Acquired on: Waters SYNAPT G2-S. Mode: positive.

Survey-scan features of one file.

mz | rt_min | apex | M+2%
159.021 | 12.09 | 1.1e2 | -
273.093 | 12.15 | 3.8e2 | -
148.086 | 12.15 | 2.5e2 | -
343.293 | 12.15 | 1.9e2 | -
215.089 | 12.15 | 1.5e2 | -
293.248 | 12.15 | 8.9e1 | -
235.169 | 12.20 | 7.4e2 | -
201.074 | 12.20 | 2.9e2 | -
200.863 | 12.20 | 2.1e2 | -
151.097 | 12.20 | 1.1e2 | -
295.189 | 12.20 | 9.8e1 | -
310.912 | 12.22 | 2.0e2 | -
130.066 | 12.22 | 1.7e2 | -
133.077 | 12.22 | 1.5e2 | -
164.080 | 12.22 | 1.3e2 | -
650.845 | 12.22 | 1.1e2 | -
786.824 | 12.22 | 9.2e1 | -
818.772 | 12.22 | 8.9e1 | -
245.102 | 12.29 | 4.5e2 | -
122.096 | 12.29 | 3.8e2 | -
365.134 | 12.29 | 3.7e2 | -
243.118 | 12.29 | 3.0e2 | -
282.221 | 12.29 | 1.4e2 | -
177.090 | 12.29 | 1.3e2 | -
239.124 | 12.29 | 9.3e1 | -
631.108 | 12.35 | 7.4e2 | -
349.035 | 12.35 | 6.3e2 | -
361.147 | 12.35 | 3.7e2 | -
337.102 | 12.35 | 2.7e2 | -
125.091 | 12.35 | 2.6e2 | -
187.094 | 12.35 | 2.5e2 | -
150.102 | 12.35 | 1.9e2 | -
175.018 | 12.35 | 1.8e2 | -
153.101 | 12.35 | 1.7e2 | -
273.185 | 12.35 | 1.7e2 | -
429.243 | 12.35 | 1.6e2 | -
280.097 | 12.35 | 1.2e2 | -
420.884 | 12.42 | 3.0e2 | -
166.085 | 12.42 | 2.9e2 | -
125.071 | 12.42 | 2.6e2 | -
